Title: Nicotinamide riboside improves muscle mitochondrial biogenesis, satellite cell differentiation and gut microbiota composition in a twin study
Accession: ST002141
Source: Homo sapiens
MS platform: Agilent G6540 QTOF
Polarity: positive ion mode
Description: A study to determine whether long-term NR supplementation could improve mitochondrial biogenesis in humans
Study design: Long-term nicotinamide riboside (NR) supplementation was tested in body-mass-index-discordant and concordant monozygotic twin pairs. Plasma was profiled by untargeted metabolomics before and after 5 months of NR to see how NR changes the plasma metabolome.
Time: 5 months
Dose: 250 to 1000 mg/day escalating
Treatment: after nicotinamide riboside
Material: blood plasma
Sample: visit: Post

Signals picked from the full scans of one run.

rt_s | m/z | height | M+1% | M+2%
5 | 336.318 | 1.9e3 | - | -
7 | 242.223 | 1.1e3 | - | -
10 | 226.178 | 1.1e3 | - | -
10 | 282.278 | 9.0e2 | 26 | -
11 | 226.182 | 1.3e3 | - | -
12 | 199.129 | 1.3e3 | - | -
16 | 384.349 | 1.4e3 | - | -
16 | 213.142 | 8.2e2 | - | -
18 | 203.064 | 1.2e3 | - | -
23 | 157.134 | 9.9e2 | - | -
25 | 1194.822 | 3.8e5 | 80 | 31
25 | 604.386 | 1.8e5 | 36 | 7
25 | 1221.830 | 9.4e3 | 91 | -
25 | 1215.748 | 5.6e3 | 90 | 42
25 | 1192.802 | 5.5e3 | 73 | -
25 | 1208.830 | 2.3e3 | - | -
25 | 1211.818 | 1.4e3 | - | -
26 | 663.456 | 1.3e6 | 45 | 10
26 | 515.414 | 9.5e5 | 33 | 9
26 | 532.441 | 9.3e5 | 32 | 9
26 | 647.460 | 5.8e4 | 44 | 10
26 | 604.461 | 3.8e4 | 38 | -
26 | 707.492 | 3.1e4 | - | -
26 | 750.408 | 2.7e4 | 45 | 54
26 | 708.504 | 2.3e4 | 37 | -
26 | 531.409 | 2.2e4 | - | -
26 | 537.396 | 1.9e4 | 36 | -
26 | 329.215 | 1.6e4 | 24 | -
26 | 607.392 | 1.5e4 | - | -
26 | 553.369 | 1.4e4 | 42 | 18
26 | 615.339 | 1.4e4 | 40 | 15
26 | 621.312 | 1.3e4 | - | -
26 | 559.451 | 1.2e4 | - | -
26 | 934.641 | 1.1e4 | 50 | 23
26 | 605.310 | 1.1e4 | 37 | 40
26 | 560.468 | 1.1e4 | 39 | -
26 | 499.437 | 8.6e3 | - | -
26 | 792.629 | 8.1e3 | 60 | -
26 | 680.480 | 7.3e3 | - | -
26 | 1225.790 | 6.7e3 | 70 | -
26 | 546.455 | 6.4e3 | 38 | -
26 | 610.185 | 6.3e3 | - | -
26 | 694.497 | 4.6e3 | - | -
26 | 326.343 | 3.6e3 | - | -
26 | 801.554 | 3.6e3 | - | -
26 | 586.440 | 3.4e3 | - | -
26 | 587.438 | 3.3e3 | - | -
26 | 721.507 | 3.2e3 | - | -
26 | 620.379 | 3.0e3 | - | -
26 | 495.269 | 2.7e3 | - | -
26 | 143.017 | 2.3e3 | - | -
26 | 709.383 | 2.1e3 | - | -
26 | 773.588 | 2.1e3 | - | -
26 | 543.445 | 1.8e3 | - | -
26 | 501.397 | 1.7e3 | - | -
26 | 219.175 | 1.0e3 | - | -
26 | 431.180 | 3.2e4 | 29 | -
26 | 316.122 | 2.3e4 | - | -
26 | 637.307 | 1.4e4 | - | -
26 | 654.334 | 1.2e4 | 37 | 9
26 | 371.102 | 9.0e3 | 31 | 16
26 | 318.119 | 8.9e3 | - | -
26 | 473.319 | 8.2e3 | - | -
26 | 439.204 | 5.5e3 | - | -
26 | 419.317 | 3.6e3 | - | -
26 | 445.121 | 2.3e3 | - | -
26 | 408.333 | 1.5e3 | - | -
26 | 681.347 | 1.1e3 | - | -
26 | 577.339 | 1.1e3 | - | -
27 | 177.055 | 6.1e4 | 9 | -
27 | 223.097 | 5.8e4 | 14 | -
27 | 622.308 | 4.4e4 | 28 | 19
27 | 149.024 | 2.0e4 | - | -
27 | 399.252 | 2.0e4 | 23 | -
27 | 714.370 | 9.6e3 | 41 | -
27 | 742.401 | 7.6e3 | 51 | -
27 | 267.173 | 6.2e3 | - | -
27 | 694.330 | 5.4e3 | - | -
27 | 279.160 | 5.2e3 | - | -
27 | 728.385 | 4.4e3 | - | -
27 | 318.193 | 4.2e3 | - | -
27 | 896.298 | 3.5e3 | - | -
27 | 480.255 | 2.5e3 | - | -
27 | 113.060 | 2.2e3 | - | -
27 | 226.180 | 2.1e3 | - | -
27 | 602.329 | 2.1e3 | - | -
27 | 297.243 | 1.7e3 | - | -
27 | 924.444 | 1.3e3 | - | -
27 | 696.350 | 1.1e3 | - | -
27 | 496.386 | 9.6e2 | - | -
27 | 352.322 | 9.4e2 | - | -
27 | 568.298 | 2.4e6 | 26 | 6
27 | 320.171 | 1.8e5 | 14 | -
27 | 640.319 | 1.2e5 | 30 | 8
27 | 392.192 | 7.7e4 | 18 | -
27 | 816.424 | 5.2e4 | 41 | 12
27 | 334.179 | 3.1e4 | 19 | 36
27 | 380.337 | 1.3e4 | 28 | -
27 | 436.219 | 1.2e4 | - | -
27 | 99.044 | 9.2e3 | - | -
